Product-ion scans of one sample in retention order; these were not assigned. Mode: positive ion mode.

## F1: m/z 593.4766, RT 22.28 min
strong (>30%): 576.4847 575.4836 289.2506 287.2366 285.2199 271.2418 163.1470 159.1154 109.1006
medium (5-30%): 577.4881 305.2475 303.2326 273.2600 272.2369 269.2275 217.1924 215.1866 213.1610 189.1642 173.1330 161.1322 149.1360 145.1043 135.1139 127.1110 121.1049 119.0866 69.0706

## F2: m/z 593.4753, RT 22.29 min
strong (>30%): 576.4854 575.4779 289.2527 287.2365 285.2208 271.2419 161.1322 149.1341 109.1017
medium (5-30%): 577.4795 305.2501 303.2340 288.2407 285.2725 273.2562 269.2285 215.1818 213.1604 189.1608 187.1441 163.1522 159.1164 145.1019 127.1100 123.1142 121.0999 119.0898 107.0841

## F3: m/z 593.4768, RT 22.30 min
strong (>30%): 576.4824 575.4744 287.2352 285.2245 271.2424 159.1160
medium (5-30%): 577.4852 305.2501 303.2353 289.2515 272.2499 269.2274 267.2075 215.1800 203.1795 189.1631 187.1510 173.1288 163.1478 161.1329 149.1337 145.1023 127.1104 121.1017 119.0865 109.1009 95.0854 81.0687

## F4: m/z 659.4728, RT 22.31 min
strong (>30%): 303.2309 285.2216
medium (5-30%): 338.2438 337.2406 321.2414 319.2292 305.2318 304.2329 301.2092 286.2204 275.2376 267.2196 259.2219 257.2268 210.1561 202.1620 201.1654 179.1585 161.1306 159.1383 109.1010 95.0850
weak (<5%): 608.4622 335.2245 320.2319 287.2386 273.2237 119.0887

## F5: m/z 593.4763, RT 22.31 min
strong (>30%): 576.4750 575.4855 287.2354 271.2395 159.1151
medium (5-30%): 577.5015 305.2488 303.2274 289.2481 288.2376 285.2223 272.2458 269.2249 217.1948 189.1633 187.1532 163.1512 161.1317 149.1330 147.1189 145.1027 135.1157 127.1160 123.1143 121.1020 119.0887 109.1015 81.0690

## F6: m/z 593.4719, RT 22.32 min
strong (>30%): 576.4803 575.4778 287.2366 271.2414 163.1471 159.1172
medium (5-30%): 577.4753 303.2354 289.2480 285.2197 272.2404 269.2217 217.1980 215.1787 213.1603 189.1645 187.1470 177.1624 175.1444 173.1355 161.1326 149.1322 133.1030 127.1135 123.1143 119.0854 109.1043 81.0709

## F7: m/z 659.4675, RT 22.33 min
strong (>30%): 303.2310
medium (5-30%): 337.2404 322.2448 321.2406 320.2266 319.2227 305.2449 304.2354 301.2171 286.2180 285.2704 285.2203 267.2076 257.2270 201.1644 179.1404
weak (<5%): 302.2268 219.1699 203.1792 177.1288 173.1228 163.1262 161.1300 149.1303 147.1143 119.0880 95.0847 81.0693

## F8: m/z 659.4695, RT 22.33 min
strong (>30%): 303.2311 285.2200
medium (5-30%): 337.2344 321.2436 319.2282 304.2321 286.2242 267.2115 257.2225 201.1643 135.1178 107.0862
weak (<5%): 320.2414 305.2477 301.2154 293.2136 275.2386 271.2439 268.2147 257.2708 193.1500 163.1459 161.1338 149.1008 137.1387 135.0779 133.1050 123.1160

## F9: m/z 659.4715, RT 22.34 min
strong (>30%): 321.2428 303.2318 285.2184
medium (5-30%): 337.2365 322.2449 319.2255 305.2430 304.2318 301.2210 286.2223 267.2078 257.2186 201.1620 179.1439 147.1141
weak (<5%): 608.4604 306.2515 275.2383 268.2019 163.1107 161.1315 149.1326 145.0997 121.1005 109.1029 81.0694

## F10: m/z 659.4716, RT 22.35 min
strong (>30%): 303.2318 285.2209
medium (5-30%): 337.2397 322.2440 321.2424 319.2287 305.2468 304.2367 286.2267 267.2082 201.1624 179.1378 161.1296 149.1349
weak (<5%): 607.4825 335.2224 301.2159 287.2306 257.2260 203.1782 177.1308 135.1156 121.1170 95.0852

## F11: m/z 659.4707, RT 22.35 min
strong (>30%): 303.2303
medium (5-30%): 322.2451 321.2416 319.2220 304.2352 301.2188 286.2269 285.2201 267.2100 201.1691
weak (<5%): 337.2298 305.2513 287.2326 275.2300 257.2274 179.1456 179.1052 163.1127 161.1324 149.1323

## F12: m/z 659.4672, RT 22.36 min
strong (>30%): 303.2308
medium (5-30%): 337.2415 322.2460 321.2438 319.2281 305.2405 304.2346 301.2158 286.2263 285.2223 267.2105 257.2246 201.1639
weak (<5%): 322.2859 320.2302 302.2207 287.2306 275.2346 229.1629 219.1830 205.1631 193.1544 177.1157 159.1115 149.1346 121.1015 83.0476

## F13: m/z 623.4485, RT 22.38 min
strong (>30%): 605.4487 301.2162 287.2365
medium (5-30%): 607.4800 606.4641 320.2239 319.2310 305.2449 304.2362 303.2317 302.2171 285.2268 283.2048 275.2369 273.2194 269.2236 267.2078 213.1606 203.1387 189.1615 175.1090 163.1462 163.1063 161.1314 159.1141 149.1353 135.0789 109.1008

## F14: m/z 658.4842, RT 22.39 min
strong (>30%): 321.2415 303.2293 301.2108
medium (5-30%): 624.4743 623.4694 605.4518 337.2354 335.2376 323.2550 322.2433 320.2280 319.2264 305.2542 304.2381 302.2169 301.2635 287.2323 286.2219 285.2202 283.2074 275.2228 267.2050 203.1788 201.1628 175.1490 161.1314 149.1326 137.1344

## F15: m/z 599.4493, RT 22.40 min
strong (>30%): 291.1944 273.1822
medium (5-30%): 599.4474 507.3552 309.2029 292.2004 274.2621 274.1919 273.2479 263.1994 249.2155 245.1697 233.1565 230.1685 229.1646 217.1930 203.1746 201.1611 191.1818 190.1607 189.1582 163.1526 161.1389 152.1153 149.1338 135.1152 109.1008 97.0680

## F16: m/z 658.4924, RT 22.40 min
strong (>30%): 321.2383 319.2236 303.2323 301.2153 285.2203
medium (5-30%): 624.4656 623.4728 606.4545 605.4519 578.4658 337.2366 321.2990 320.2236 305.2405 304.2365 302.2112 287.3043 287.2365 283.2104 267.2145 261.1853 255.2229 201.1620 189.1665 163.1453 161.1345 131.0809 109.0989

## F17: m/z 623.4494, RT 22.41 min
strong (>30%): 605.4521 303.2296 301.2174 287.2358 283.2033
medium (5-30%): 623.4549 606.4597 587.4341 320.2343 319.2251 305.2532 304.2365 302.2213 288.2363 285.2211 284.2074 273.2196 269.2277 203.1432 189.1635 175.1188 163.1491 161.1319 161.0974 159.1160 149.1308 135.1109 109.1016

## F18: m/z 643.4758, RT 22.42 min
strong (>30%): 303.2287
medium (5-30%): 607.4699 339.2500 322.2497 321.2435 319.2267 306.2735 305.2410 304.2335 301.2128 291.2261 289.2112 287.2364 286.2149 285.2186 275.2411 269.2541 261.2065 257.2277 231.2048 205.1640 203.1385 187.1418 177.1248 161.1276 159.1248 136.0782 115.0842

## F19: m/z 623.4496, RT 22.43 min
strong (>30%): 319.2269 301.2159 287.2342
medium (5-30%): 623.4573 607.4544 606.4529 605.4559 587.4380 320.2328 305.2456 304.2286 303.2310 302.2211 288.2405 285.2185 284.2065 283.2056 273.2243 269.2272 255.2115 189.1639 175.1089 163.1441 161.1325 159.1166 149.1323 135.0802 109.1033

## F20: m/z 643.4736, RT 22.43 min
strong (>30%): 321.2397 303.2322
medium (5-30%): 305.2483 304.2299 287.2440 285.2199 276.2554 275.2357 269.2432 257.2243 177.1267 97.1036 81.0750
weak (<5%): 641.4202 607.4672 459.2693 339.2512 322.2474 307.2574 306.2408 288.2366 287.2914 242.1475 206.1673 187.1709 163.1397 161.1288 107.0854

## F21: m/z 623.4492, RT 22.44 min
strong (>30%): 605.4523 319.2237 301.2149 287.2360
medium (5-30%): 623.4523 606.4562 588.4517 320.2355 305.2459 303.2282 302.2159 288.2384 285.2185 283.2041 273.2186 269.2253 203.1400 189.1608 175.1111 163.1482 161.1325 159.1164 149.1340 135.0802 119.0865
weak (<5%): 587.4520 255.2076 109.1006

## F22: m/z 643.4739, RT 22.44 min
strong (>30%): 303.2313
medium (5-30%): 607.4565 322.2484 321.2408 305.2372 304.2383 287.2281 286.2151 285.2191 276.2622 275.2307 257.2219 177.1266 135.1150
weak (<5%): 625.4750 608.4594 319.2291 307.2278 301.2081 287.2738 269.2216 267.2056 227.1848 201.1598 175.1347 133.0970 119.0887 109.0997

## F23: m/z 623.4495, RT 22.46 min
strong (>30%): 319.2238 301.2146 287.2366
medium (5-30%): 606.4532 605.4496 587.4377 320.2295 305.2448 304.2334 303.2323 302.2171 288.2377 285.2207 284.2064 283.2046 273.2191 269.2253 255.2087 203.1447 189.1641 175.1112 163.1458 161.1318 159.1113 149.1319 135.0794 125.0950 109.1024

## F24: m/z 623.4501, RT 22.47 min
strong (>30%): 605.4501 319.2262 301.2146 287.2367
medium (5-30%): 607.4630 606.4573 320.2255 305.2446 304.2437 303.2299 302.2173 288.2389 285.2212 283.2055 273.2248 269.2271 267.2101 265.2004 255.2094 203.1402 189.1640 175.1119 163.1494 161.1291 159.1192 149.1327 119.0904 109.1034

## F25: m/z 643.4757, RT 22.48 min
strong (>30%): 303.2310
medium (5-30%): 607.4532 339.2488 322.2390 321.2457 305.2438 304.2359 291.2303 287.2379 286.2211 285.2216 275.2340 257.2293 177.1241 175.1185 109.1026
weak (<5%): 641.4814 626.4832 625.4901 307.2154 276.2405 267.1903 257.2786 205.1557 203.1422 191.1231 149.1012 81.0673

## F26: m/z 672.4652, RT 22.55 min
strong (>30%): 337.2383 333.2067
medium (5-30%): 351.2275 335.2206 334.2090 319.2235 315.1958 305.2421 303.2284 301.2162 297.1903 291.2091 289.1828 287.2849 287.1962 283.2085 279.2346 279.1975 275.1582 273.1761 255.1700 251.1945 185.1577 185.1078 175.1194 122.1039 119.0787 88.1132

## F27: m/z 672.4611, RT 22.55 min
strong (>30%): 333.2043
medium (5-30%): 337.2363 335.2162 334.2108 319.2296 317.2034 315.1987 305.2478 303.2335 301.2201 297.1839 291.2267 287.2007 275.1629 273.2332 273.1850 255.1997 251.1939 231.1344
weak (<5%): 639.4695 373.6694 320.2431 316.2047 283.2088 279.1826 235.1679 227.1399 121.1020

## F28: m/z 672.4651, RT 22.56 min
strong (>30%): 333.2052
medium (5-30%): 672.4744 337.2304 336.2191 335.2339 334.2034 319.2249 316.1916 315.1977 305.2494 302.2161 301.2193 297.1851 291.2239 291.1938 289.1734 287.3013 287.2062 279.1999 275.1896 275.1573 273.3090 273.1830 271.2271 251.1927 231.1379
weak (<5%): 261.1835 163.1478

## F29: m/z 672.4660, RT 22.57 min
strong (>30%): 333.2052
medium (5-30%): 338.2307 337.2344 335.2227 334.2115 333.3189 319.2225 317.2045 316.1854 315.1976 305.2489 303.2310 301.2239 297.1863 291.2271 291.1971 289.1907 287.2394 287.1993 275.1669 273.1845 257.2260 255.1673 251.1740 247.1789 243.1779 227.1385 161.1345

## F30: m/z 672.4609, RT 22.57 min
strong (>30%): 333.2039 315.1904
medium (5-30%): 338.2336 337.2386 335.2200 334.2711 334.2130 319.2350 317.2186 305.2429 303.2261 301.2223 297.2272 297.1827 293.2096 291.2350 290.1609 289.1967 287.2003 277.2878 275.1668 273.1913 269.1860 259.1640 251.2079 203.1355 185.1322 149.1346

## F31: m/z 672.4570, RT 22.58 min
strong (>30%): 333.2032
medium (5-30%): 362.2607 337.2319 335.2195 334.2114 319.2205 317.2099 315.1888 306.2469 305.2458 303.2240 301.2089 299.1960 297.1844 289.1848 287.1965 279.1849 275.1635 273.1760 251.2040 121.1124
weak (<5%): 351.2087 316.2018 291.1826 271.1645 231.1389 185.1355 149.1850

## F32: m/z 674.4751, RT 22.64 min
strong (>30%): 337.2365 319.2283
medium (5-30%): 338.2426 333.2034 320.2215 305.2491 303.2310 302.2162 301.2161 293.2045 291.2249 279.1962 261.1799 251.1972 249.1852 159.1190
weak (<5%): 337.3901 335.2703 335.2198 334.2103 315.1928 299.2010 297.1944 292.2353 262.1859 252.1976 213.1753 143.1010

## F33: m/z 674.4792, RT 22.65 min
strong (>30%): 338.2426 337.2370 319.2254
medium (5-30%): 335.2175 320.2310 302.2294 301.2156 293.2131 291.2312 281.2565 280.2033 273.2150 261.1851 251.2015
weak (<5%): 334.2102 333.2140 303.2246 292.2304 283.2029 279.1947 265.2077 235.1618 226.1279 159.1192 109.1009

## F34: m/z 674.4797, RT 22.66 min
strong (>30%): 337.2365 319.2271
medium (5-30%): 338.2493 335.2181 320.2297 301.2149 293.2136 291.2308 279.1983 261.1809 251.1982 143.1061
weak (<5%): 334.2116 333.1991 305.2411 303.2401 302.2212 280.2028 273.2256 271.2404 252.2092 163.1441

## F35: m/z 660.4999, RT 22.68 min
strong (>30%): 338.2382 337.2351 319.2230
medium (5-30%): 321.2417 320.2259 304.2375 303.2378 301.2163 291.2265 285.2170 279.2021 275.1892 273.2216 261.1805 259.2037 252.2110 251.1964 215.1837 159.1119
weak (<5%): 361.2408 305.2447 302.2200 288.2333 283.2075 255.2280 233.1907 125.0954 107.0844

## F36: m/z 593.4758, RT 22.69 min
strong (>30%): 576.4802 575.4821 287.2376 271.2401 269.2261 161.1333 159.1164 109.1030
medium (5-30%): 593.4847 305.2484 289.2496 288.2362 285.2212 270.2247 213.1635 189.1611 187.1501 173.1326 163.1491 149.1305 145.1022 137.1292 135.1158 133.1013 127.1127 121.1014 119.0857 81.0701

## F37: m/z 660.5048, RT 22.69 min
strong (>30%): 337.2353 319.2244
medium (5-30%): 338.2379 335.2251 321.2400 320.2246 318.1992 304.2480 303.2322 302.2164 301.2159 293.2148 291.2319 285.2433 283.2467 283.2000 279.1929 275.1997 273.2208 271.2848 271.2357 262.1898 261.1821 251.2035 231.1724 215.1774 109.1001
weak (<5%): 292.2313

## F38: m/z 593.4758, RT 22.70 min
strong (>30%): 576.4882 575.4764 287.2332 285.2192 271.2403 189.1626 163.1480 159.1153
medium (5-30%): 593.4822 577.4972 305.2460 289.2524 288.2409 272.2440 269.2271 217.1956 187.1449 173.1304 161.1327 149.1346 145.0985 135.1201 133.1007 127.1152 119.0856 109.1011 95.0861 81.0689

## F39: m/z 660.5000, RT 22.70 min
strong (>30%): 338.2383 337.2353 319.2251
medium (5-30%): 338.3780 321.2453 320.2326 305.2471 304.2379 303.2274 301.2148 291.2288 289.2030 285.2539 279.1922 277.2106 275.1999 261.1866 251.1988 159.1171 143.1076
weak (<5%): 293.2171 290.2179 279.2434 203.1721 187.1634 121.1028 119.0842 97.0986

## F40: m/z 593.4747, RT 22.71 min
strong (>30%): 576.4874 575.4805 287.2365 271.2424 189.1614 109.1019
medium (5-30%): 577.4890 305.2429 289.2517 288.2393 285.2266 272.2495 269.2274 259.2132 215.1797 213.1601 201.1668 187.1459 177.1644 173.1304 163.1475 161.1332 159.1171 149.1319 127.1101 119.0860 95.0867 81.0707

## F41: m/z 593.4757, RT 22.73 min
strong (>30%): 576.4801 575.4810 287.2364 271.2390 163.1496 149.1311 109.1014
medium (5-30%): 577.4758 576.5372 289.2498 288.2395 285.2203 273.2556 269.2289 217.1926 213.1678 189.1605 187.1467 173.1327 161.1334 159.1193 147.1146 135.1166 127.1115 121.1014 119.0849 95.0841 81.0701

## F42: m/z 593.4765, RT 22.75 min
strong (>30%): 576.4777 575.4802 289.2529 287.2336 271.2418 163.1510 159.1161 109.1020
medium (5-30%): 593.4830 305.2459 303.2336 285.2187 269.2261 217.1979 213.1608 191.1820 189.1654 187.1478 173.1321 161.1358 149.1341 147.1127 145.0999 127.1118 123.1174 121.1005 119.0870 107.0835

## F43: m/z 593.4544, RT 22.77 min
strong (>30%): 576.4791 575.4794 287.2349 271.2468 159.1174 109.1010
medium (5-30%): 305.2436 289.2502 288.2448 285.2245 269.2321 217.1938 215.1810 213.1627 189.1641 187.1503 173.1287 163.1497 161.1315 149.1323 147.1168 135.1174 133.0996 127.1138 125.0925 121.1021 119.0856 95.0843

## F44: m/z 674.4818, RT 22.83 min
strong (>30%): 335.2220
medium (5-30%): 656.4756 655.4787 637.4329 620.4390 337.2325 336.2231 320.2280 319.2256 318.2203 317.2100 306.2445 305.3036 305.2498 303.2250 301.2118 299.1963 291.2094 289.2152 277.1789 275.1988 233.1540
weak (<5%): 657.4748 322.2826 293.2147 249.1849 177.1210 161.1315

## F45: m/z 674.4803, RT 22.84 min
strong (>30%): 335.2195
medium (5-30%): 656.4622 638.4342 338.2304 337.2387 336.2229 320.2399 319.2238 318.2094 317.2142 305.2477 303.2374 299.1934 291.2045 289.2164 277.1782 275.2017 149.1315
weak (<5%): 655.4482 637.4379 620.4884 321.2369 305.3136 293.2057 283.2434 243.1705 203.1407 119.0919

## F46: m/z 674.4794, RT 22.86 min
strong (>30%): 335.2196
medium (5-30%): 656.4589 655.4424 337.2397 336.2281 319.2317 317.2110 305.2482 301.2150 299.1959 291.1971 289.2105 277.1818 161.1307
weak (<5%): 655.5609 638.4237 637.4303 318.2058 304.2344 303.2300 281.1868 275.2481 275.1904 271.2255 259.1718 215.1811 215.1317 149.1281

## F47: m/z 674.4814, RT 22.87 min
strong (>30%): 335.2239
medium (5-30%): 656.4625 655.4443 337.2350 336.2198 319.2246 318.2129 317.2072 305.2548 303.2306 299.1996 289.2182 277.1782 275.2034
weak (<5%): 657.4374 638.4521 637.4455 620.4370 301.2168 299.2421 291.2020 281.1873 253.1970 249.1871 241.1564 225.1287 181.1197 161.1302

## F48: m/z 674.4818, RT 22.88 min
strong (>30%): 335.2204
medium (5-30%): 656.4520 655.4456 639.4576 337.2345 336.2245 319.2725 319.2208 318.2197 317.2104 305.2445 301.2238 299.2012 291.2051 289.2115 277.1768 275.1988 233.1571 119.0906
weak (<5%): 657.4983 638.4570 637.4235 303.3104 303.2462 299.2687 275.3064 243.2186 159.1170

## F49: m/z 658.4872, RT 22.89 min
strong (>30%): 337.2372 319.2237 305.2513 301.2124
medium (5-30%): 656.4622 607.4798 338.3502 338.2442 335.2568 321.3949 321.2411 320.2322 306.2540 305.3286 303.2267 302.2180 287.2416 285.2126 283.2058 275.2122 261.1883 209.1495 175.1178 163.1405 159.1181 149.1313 109.1024 95.0858

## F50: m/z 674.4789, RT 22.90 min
strong (>30%): 335.2195 317.2103
medium (5-30%): 655.4608 638.4449 337.2408 336.2234 319.2272 318.2129 306.2486 305.2465 303.2319 301.2071 299.1978 291.2039 289.2171 271.2014 257.1949
weak (<5%): 656.4549 619.4418 351.2189 304.2412 300.2188 275.2025 273.1890 259.1573 253.2124 201.1648 161.1259

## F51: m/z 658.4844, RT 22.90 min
strong (>30%): 338.2358 337.2415 319.2206 305.2421 301.2158
medium (5-30%): 656.4556 620.4191 339.2362 336.2737 335.2124 323.2701 321.2363 320.2291 306.2477 304.2268 303.2278 302.2133 288.2470 287.2414 285.2243 283.2044 271.2421 255.2184 249.2092 228.2043 203.1912 163.1473 149.1342

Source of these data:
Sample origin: Eremophila margarethae
Mass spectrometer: micrOTOF-Q II
Preparation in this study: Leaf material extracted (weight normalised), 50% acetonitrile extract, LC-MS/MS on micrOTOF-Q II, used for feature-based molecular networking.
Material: leaf extract
Setting: eremean
Phylogenetic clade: h10
Study: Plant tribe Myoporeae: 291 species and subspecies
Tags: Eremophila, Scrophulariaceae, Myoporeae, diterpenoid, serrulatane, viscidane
